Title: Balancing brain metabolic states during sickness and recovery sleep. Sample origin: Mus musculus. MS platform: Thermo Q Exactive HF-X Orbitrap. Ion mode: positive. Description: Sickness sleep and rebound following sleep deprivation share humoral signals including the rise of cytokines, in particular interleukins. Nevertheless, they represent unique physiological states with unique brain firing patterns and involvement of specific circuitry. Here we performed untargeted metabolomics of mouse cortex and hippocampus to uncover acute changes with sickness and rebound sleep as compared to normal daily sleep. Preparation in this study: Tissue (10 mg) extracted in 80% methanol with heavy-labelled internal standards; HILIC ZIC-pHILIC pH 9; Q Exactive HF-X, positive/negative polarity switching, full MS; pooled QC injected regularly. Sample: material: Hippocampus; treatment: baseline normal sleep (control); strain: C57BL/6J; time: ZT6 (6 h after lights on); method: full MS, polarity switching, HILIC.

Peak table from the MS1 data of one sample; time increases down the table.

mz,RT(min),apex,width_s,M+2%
445.164,1.97,4.0e5,16,-
537.164,1.97,3.7e5,65,-
234.076,1.98,3.7e6,22,-
250.050,1.98,1.1e6,24,-
166.107,1.98,2.9e5,19,-
430.087,1.98,2.8e5,26,-
251.046,2.00,2.7e5,17,-
554.380,2.02,2.9e5,15,-
184.169,2.04,2.5e6,22,-
119.085,2.04,2.3e6,8,-
284.287,2.06,9.6e5,11,-
212.121,2.06,5.5e5,6,-
105.070,2.06,2.7e5,24,-
284.334,2.08,6.3e5,13,-
388.127,2.13,2.9e5,48,-
373.097,2.15,3.4e5,65,-
124.087,2.17,2.1e6,10,-
233.914,2.19,5.2e5,10,-
235.912,2.19,5.1e5,13,-
123.066,2.21,4.0e5,12,-
280.162,2.25,2.9e5,57,-
114.066,2.26,3.6e6,28,-
134.044,2.26,3.5e5,59,-
181.030,2.26,2.8e5,17,-
124.087,2.28,2.7e6,7,-
130.050,2.28,1.9e6,48,-
162.058,2.30,9.7e5,7,-
123.044,2.30,6.5e5,9,-
203.183,2.32,5.3e6,6,-
118.086,2.32,4.8e6,8,-
181.006,2.32,2.7e5,10,-
210.148,2.34,3.4e5,40,-
202.173,2.36,3.7e5,7,-
222.052,2.39,5.6e6,40,-
144.982,2.39,3.8e6,11,-
202.174,2.41,3.6e5,10,-
114.066,2.51,4.1e6,15,-
111.091,2.53,1.1e6,4,-
123.066,2.53,6.5e5,18,-
202.155,2.54,3.6e5,11,-
545.459,2.56,5.7e5,111,-
489.396,2.56,4.8e5,82,-
419.314,2.56,3.2e5,50,-
151.098,2.60,1.4e6,10,-
302.195,2.60,8.3e5,12,-
114.066,2.62,4.1e6,8,-
99.055,2.62,3.5e6,4,-
81.045,2.62,9.6e5,3,-
100.063,2.62,6.3e5,3,-
119.081,2.62,4.1e5,25,-
84.064,2.62,3.9e5,3,-
124.052,2.64,4.0e5,10,-
134.081,2.66,4.0e5,35,-
202.174,2.69,1.0e6,16,-
132.102,2.71,3.7e6,11,-
85.076,2.71,1.9e6,4,-
276.195,2.71,5.6e5,134,-
365.206,2.71,2.6e5,76,-
114.066,2.73,4.2e6,18,-
104.107,2.73,1.1e6,36,-
195.122,2.73,8.8e5,40,-
87.091,2.75,2.6e6,8,-
202.202,2.75,1.1e6,11,-
192.124,2.75,1.0e6,17,-
128.082,2.75,9.6e5,17,-
162.058,2.75,6.1e5,9,-
179.129,2.75,5.4e5,9,-
86.079,2.75,5.0e5,11,-
155.092,2.75,4.6e5,12,-
208.119,2.75,4.6e5,15,-
113.107,2.75,4.1e5,15,-
205.119,2.75,3.6e5,17,-
168.113,2.75,3.5e5,17,-
194.103,2.75,3.4e5,25,-
183.087,2.75,3.3e5,17,-
125.107,2.75,3.3e5,11,-
97.076,2.77,4.3e6,9,-
99.055,2.77,3.9e6,4,-
151.098,2.77,3.8e6,8,-
153.113,2.77,2.7e6,8,-
111.091,2.77,2.5e6,8,-
140.118,2.77,8.5e5,8,-
142.097,2.77,7.9e5,15,-
180.124,2.77,7.3e5,9,-
175.097,2.77,6.0e5,17,-
169.144,2.77,2.9e5,9,-
129.066,2.77,2.7e5,27,-
101.071,2.79,3.7e6,7,-
165.113,2.79,2.7e6,24,-
163.097,2.79,1.8e6,15,-
139.098,2.79,1.2e6,17,-
76.039,2.79,1.1e6,6,-
115.086,2.79,9.7e5,9,-
194.140,2.79,5.1e5,9,-
141.113,2.79,3.1e5,10,-
300.201,2.79,3.1e5,25,-
72.044,2.79,2.9e5,10,-
166.143,2.79,2.7e5,50,-
71.060,2.79,2.6e5,10,-
122.071,2.81,3.9e6,16,-
137.082,2.81,2.9e6,18,-
113.071,2.81,2.1e6,9,-
84.055,2.81,1.7e6,17,-
149.082,2.81,1.7e6,8,-
81.045,2.81,1.7e6,8,-
202.156,2.81,1.4e6,7,-
103.086,2.81,1.0e6,17,-
179.092,2.81,8.4e5,7,-
154.097,2.81,7.7e5,18,-
181.108,2.81,7.3e5,17,-
126.066,2.81,6.7e5,16,-
94.065,2.81,6.6e5,31,-
152.082,2.81,6.6e5,9,-
138.066,2.81,6.4e5,19,-
108.055,2.81,6.2e5,12,-
89.071,2.81,6.2e5,19,-
111.055,2.81,6.0e5,28,-
208.107,2.81,5.8e5,21,-
85.039,2.81,5.3e5,12,-
229.119,2.81,5.2e5,12,-
383.314,2.81,4.8e5,57,-
117.066,2.81,4.7e5,12,-
206.103,2.81,4.3e5,13,-
231.135,2.81,3.5e5,18,-
183.124,2.81,3.4e5,13,-
191.092,2.81,3.3e5,13,-
150.066,2.81,3.1e5,27,-
130.061,2.81,2.8e5,16,-
205.108,2.81,2.6e5,8,-
102.091,2.83,4.5e6,21,-
73.076,2.83,2.7e6,16,-
207.124,2.83,1.4e6,31,-
230.139,2.83,9.7e5,29,-
464.312,2.83,5.4e5,16,-
100.050,2.83,4.2e5,12,-
241.119,2.83,2.8e5,9,-
243.135,2.83,2.7e5,11,-
191.085,2.84,3.3e5,25,-
132.102,2.86,3.9e6,9,-
262.143,2.86,3.3e5,19,-
517.428,2.88,8.4e5,125,-
204.123,2.88,7.5e5,10,-
217.119,2.88,6.7e5,17,-
165.077,2.88,5.4e5,20,-
203.103,2.88,4.8e5,21,-
215.103,2.88,4.3e5,19,-
256.130,2.88,4.0e5,9,-
256.175,2.88,3.8e5,19,-
172.071,2.88,2.8e5,13,-
174.077,2.88,2.8e5,17,-
221.169,2.88,2.7e5,17,-
110.071,2.90,4.3e6,7,-
74.060,2.90,3.8e6,13,-
101.071,2.90,3.7e6,9,-
151.098,2.90,3.6e6,8,-
166.097,2.90,3.1e6,25,-
101.034,2.90,2.6e6,6,-
140.082,2.90,2.0e6,8,-
125.082,2.90,1.8e6,15,-
526.291,2.90,1.6e6,21,-
76.039,2.90,1.2e6,3,-
115.050,2.90,1.2e6,8,-
127.086,2.90,8.0e5,17,-
87.055,2.90,7.9e5,17,-
168.123,2.90,5.5e5,26,-
100.087,2.90,4.9e5,4,-
144.076,2.90,4.6e5,11,-
153.077,2.90,3.2e5,15,-
209.103,2.90,3.2e5,21,-
156.077,2.90,3.0e5,4,-
72.081,2.90,2.7e5,10,-
210.079,2.92,3.3e6,4,-
136.021,2.92,2.0e6,70,-
544.456,2.92,1.8e6,47,-
480.307,2.92,1.7e6,8,-
482.323,2.92,1.2e6,10,-
193.133,2.92,7.9e5,35,-
313.175,2.92,7.0e5,28,-
647.457,2.92,5.1e5,49,-
306.180,2.92,5.0e5,10,-
192.068,2.92,4.9e5,6,-
256.165,2.92,4.5e5,13,-
225.134,2.92,4.5e5,11,-
156.113,2.92,3.3e5,9,-
550.386,2.92,3.3e5,7,-
313.119,2.92,3.3e5,12,-
112.075,2.92,3.3e5,24,-
98.060,2.92,3.0e5,20,-
142.061,2.92,2.9e5,19,-
503.295,2.92,2.7e5,15,-
332.185,2.92,2.6e5,33,-
130.086,2.94,5.2e6,10,-
136.087,2.94,2.5e6,8,-
106.086,2.94,2.4e6,6,-
454.291,2.94,2.3e6,4,-
129.110,2.94,1.6e6,29,-
544.338,2.94,1.5e6,6,-
400.341,2.94,1.4e6,6,-
109.076,2.94,1.1e6,8,-
148.087,2.94,7.9e5,9,-
184.073,2.94,5.5e5,8,-
378.070,2.96,4.0e6,4,-
372.310,2.96,3.9e6,3,-
146.117,2.96,3.8e6,4,-
361.044,2.96,3.6e6,4,-
310.177,2.96,3.4e6,4,-
85.064,2.96,3.2e6,6,-
176.037,2.96,3.0e6,6,-
203.018,2.96,2.9e6,4,-
201.347,2.96,2.8e6,3,-
80.049,2.96,2.5e6,6,-
494.322,2.96,2.3e6,3,-
184.169,2.96,2.2e6,4,-
228.123,2.96,2.0e6,4,-
229.154,2.96,1.9e6,3,-
343.295,2.96,1.7e6,3,-
95.060,2.96,1.4e6,9,-
164.093,2.96,1.3e6,17,-
488.140,2.96,1.1e6,6,-
520.338,2.96,1.1e6,4,-
538.161,2.96,8.8e5,7,-
134.071,2.96,8.3e5,19,-
372.099,2.96,8.2e5,9,-
456.114,2.96,8.1e5,4,-
470.130,2.96,8.0e5,6,-
164.082,2.96,7.9e5,6,-
95.085,2.96,7.6e5,6,-
81.070,2.96,7.5e5,6,-
156.138,2.96,6.7e5,11,-
184.108,2.96,4.5e5,7,-
127.050,2.97,3.3e6,7,-
154.050,2.97,3.0e6,3,-
147.076,2.97,2.5e6,4,-
159.076,2.97,2.4e6,4,-
177.087,2.97,2.4e6,4,-
148.042,2.97,2.2e6,4,-
136.062,2.97,2.0e6,6,-
188.128,2.97,1.9e6,3,-
170.117,2.97,1.7e6,6,-
219.134,2.97,1.7e6,6,-
227.102,2.97,1.6e6,7,-
97.039,2.97,1.6e6,7,-
167.092,2.97,1.4e6,9,-
182.048,2.97,1.3e6,3,-
474.225,2.97,1.3e6,4,-
472.210,2.97,1.3e6,4,-
142.122,2.97,1.1e6,6,-
110.060,2.97,1.1e6,4,-
119.060,2.97,1.1e6,4,-
96.044,2.97,7.9e5,4,-
231.123,2.97,7.2e5,9,-
180.159,2.97,6.9e5,256,-
128.070,2.97,5.9e5,8,-
172.096,2.97,5.9e5,11,-
128.045,2.97,5.6e5,38,-
213.113,2.97,5.0e5,17,-
246.186,2.97,4.8e5,9,-
902.814,2.97,4.6e5,17,-
434.194,2.99,2.9e6,7,-
138.034,2.99,1.6e6,6,-
116.070,2.99,1.5e6,8,-
193.108,2.99,1.2e6,7,-
262.110,2.99,7.3e5,6,-
111.080,2.99,4.5e5,16,-
191.048,3.01,1.5e6,10,-
380.255,3.01,1.3e6,7,-
260.185,3.01,6.2e5,7,-
264.268,3.01,5.8e5,7,-
74.096,3.01,2.7e5,7,-
194.084,3.03,5.1e6,18,-
135.101,3.03,3.0e6,12,-
109.032,3.03,4.8e5,4,-
208.108,3.03,3.5e5,106,-
168.069,3.03,3.4e5,91,-
250.093,3.05,1.7e6,7,-
196.118,3.05,1.1e6,7,-
90.055,3.05,5.0e5,20,-
715.470,3.05,3.3e5,25,-
148.096,3.05,2.9e5,15,-
206.175,3.05,2.8e5,11,-
132.065,3.07,1.5e6,13,-
339.344,3.07,2.7e5,93,-
122.081,3.11,1.8e6,58,-
209.128,3.11,1.2e6,10,-
102.055,3.12,3.9e5,15,-
85.076,3.14,1.5e6,6,-
240.071,3.14,6.4e5,16,-
220.123,3.14,4.0e5,21,-
142.086,3.14,3.2e5,25,-
324.091,3.14,3.0e5,22,-
221.121,3.16,5.8e6,24,-
184.096,3.16,1.0e6,25,-
222.121,3.16,4.6e5,22,-
220.124,3.16,4.1e5,20,-
220.110,3.16,3.4e5,19,-
185.092,3.16,3.3e5,9,-
323.180,3.16,3.2e5,22,-
155.106,3.16,3.2e5,89,-
285.297,3.16,3.1e5,33,-
171.149,3.18,5.4e5,70,-
126.022,3.20,5.0e5,15,-
220.091,3.20,3.9e5,22,-
242.099,3.22,6.3e5,24,-
168.032,3.22,6.3e5,17,-
202.107,3.24,2.3e6,24,-
212.069,3.25,4.1e5,28,-
85.076,3.27,7.4e5,4,-
246.114,3.27,4.2e5,24,-
423.182,3.29,6.7e5,55,-
212.089,3.29,3.8e5,31,-
315.157,3.29,3.1e5,53,-
355.159,3.31,1.9e6,11,-
337.148,3.33,2.3e6,11,-
219.086,3.33,8.1e5,11,-
372.185,3.33,5.1e5,10,-
383.314,3.33,3.8e5,111,-
246.169,3.37,9.9e5,15,-
113.034,3.40,1.4e6,11,-
99.044,3.40,2.9e5,13,-
118.086,3.42,5.9e6,18,-
150.112,3.42,7.1e5,20,-
194.084,3.44,4.8e6,19,-
172.206,3.46,7.8e5,15,-
129.066,3.48,8.9e5,6,-
171.076,3.50,8.0e5,33,-
212.119,3.52,3.5e5,15,-
326.377,3.54,3.5e5,16,-
268.103,3.59,5.4e6,4,-
171.112,3.61,3.9e6,76,-
144.065,3.61,7.1e5,19,-
120.065,3.63,2.6e5,31,-
134.117,3.65,2.8e5,21,-
162.076,3.67,1.3e6,27,-
245.149,3.67,8.2e5,19,-
85.076,3.69,2.3e6,4,-
180.032,3.69,1.2e6,9,-
103.086,3.69,7.6e5,7,-
396.081,3.69,5.0e5,15,-
379.054,3.69,3.6e5,13,-
212.069,3.69,3.4e5,31,-
432.179,3.69,2.9e5,20,-
146.081,3.69,2.7e5,19,-
212.089,3.70,5.0e5,33,-
253.127,3.70,3.6e5,12,-
238.093,3.72,3.2e5,12,-
132.065,3.76,1.2e6,11,-
114.055,3.78,9.3e5,23,-
217.107,3.82,2.6e6,195,-
158.081,3.82,4.5e5,19,-
85.076,3.84,1.6e6,5,-
103.086,3.84,3.6e5,12,-
232.154,3.87,5.2e6,18,-
139.050,3.87,1.7e6,7,-
98.071,3.87,1.4e6,5,-
112.087,3.87,9.0e5,6,-
110.071,3.87,7.0e5,7,-
97.076,3.87,4.7e5,6,-
241.058,3.89,3.9e5,10,-
114.066,3.91,3.6e6,6,-
141.066,3.91,3.3e6,7,-
176.055,3.93,1.1e6,243,-
268.141,3.93,9.8e5,7,-
233.157,3.93,5.3e5,17,-
212.121,3.93,3.3e5,9,-
159.076,3.93,2.7e5,16,-
269.101,3.95,4.0e6,6,-
139.050,3.95,2.2e6,10,-
67.275,3.97,3.7e5,7,-
67.276,3.97,2.8e5,6,-
67.025,3.99,3.2e6,4,-
419.130,3.99,4.2e5,16,-
212.102,3.99,3.1e5,21,-
95.060,4.00,5.9e5,16,-
159.065,4.00,4.4e5,82,-
135.101,4.02,3.4e6,17,-
212.090,4.02,6.0e5,13,-
214.099,4.02,5.2e5,91,-
191.085,4.02,3.2e5,75,-
136.058,4.04,8.1e5,4,-
67.025,4.06,5.6e6,17,-
141.066,4.06,3.8e6,6,3
137.059,4.06,1.9e6,17,-
294.100,4.06,1.4e6,17,-
136.074,4.06,8.6e5,8,-
332.330,4.06,7.8e5,42,-
461.180,4.06,6.8e5,20,-
67.275,4.06,5.6e5,15,-
543.185,4.06,5.4e5,12,-
136.057,4.06,4.5e5,7,-
266.832,4.06,4.5e5,16,-
389.091,4.06,3.9e5,13,-
293.103,4.06,3.6e5,18,-
112.050,4.06,3.1e5,30,-
67.025,4.08,4.1e6,17,-
119.035,4.08,1.1e6,15,-
269.384,4.08,4.4e5,16,-
468.116,4.08,3.0e5,11,-
371.080,4.08,3.0e5,21,-
194.084,4.10,5.1e6,13,-
390.087,4.10,1.3e6,21,-
